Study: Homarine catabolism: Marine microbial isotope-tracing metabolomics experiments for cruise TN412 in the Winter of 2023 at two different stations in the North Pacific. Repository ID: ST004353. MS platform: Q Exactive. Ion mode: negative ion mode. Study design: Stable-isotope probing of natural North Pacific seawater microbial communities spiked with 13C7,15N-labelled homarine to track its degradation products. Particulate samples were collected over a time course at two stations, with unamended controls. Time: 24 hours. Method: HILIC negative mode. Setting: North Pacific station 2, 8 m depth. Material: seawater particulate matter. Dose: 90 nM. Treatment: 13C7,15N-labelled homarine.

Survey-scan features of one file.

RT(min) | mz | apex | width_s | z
12.51 | 132.039 | 6.8e4 | 38 | -
12.51 | 165.041 | 6.8e4 | 6 | -
12.51 | 99.055 | 6.7e4 | 143 | -
12.51 | 87.019 | 6.4e4 | 32 | -
12.51 | 139.062 | 6.3e4 | 27 | -
12.51 | 95.975 | 4.1e4 | 10 | -
12.52 | 119.060 | 1.9e5 | 53 | -
12.52 | 205.073 | 1.1e5 | 29 | -
12.52 | 182.046 | 8.0e4 | 15 | -
12.52 | 211.912 | 7.1e4 | 6 | -
12.52 | 232.084 | 6.7e4 | 38 | -
12.52 | 197.083 | 6.7e4 | 67 | -
12.52 | 187.073 | 6.4e4 | 37 | -
12.52 | 207.088 | 6.3e4 | 10 | -
12.52 | 219.088 | 6.0e4 | 30 | -
12.52 | 135.038 | 5.6e4 | 52 | -
12.52 | 189.041 | 5.4e4 | 15 | -
12.52 | 220.084 | 5.1e4 | 13 | -
12.52 | 153.030 | 4.5e4 | 12 | -
12.52 | 134.059 | 4.4e4 | 9 | -
12.54 | 97.040 | 3.7e5 | 60 | -
12.54 | 119.024 | 2.7e5 | 90 | -
12.54 | 137.035 | 2.2e5 | 103 | -
12.54 | 161.082 | 1.7e5 | 7 | -
12.54 | 162.078 | 1.3e5 | 52 | -
12.54 | 100.039 | 1.3e5 | 40 | -
12.54 | 213.089 | 1.3e5 | 14 | -
12.54 | 204.089 | 1.1e5 | 15 | -
12.54 | 143.035 | 1.0e5 | 10 | -
12.54 | 141.030 | 7.6e4 | 7 | -
12.54 | 108.044 | 6.0e4 | 41 | -
12.54 | 103.029 | 6.0e4 | 20 | -
12.55 | 61.017 | 2.7e5 | 4 | -
12.55 | 168.027 | 2.3e5 | 11 | -
12.55 | 156.056 | 1.7e5 | 7 | -
12.55 | 202.003 | 8.4e4 | 10 | -
12.55 | 170.046 | 8.0e4 | 16 | -
12.55 | 226.018 | 7.9e4 | 13 | -
12.55 | 255.100 | 7.5e4 | 38 | -
12.55 | 190.062 | 6.4e4 | 9 | -
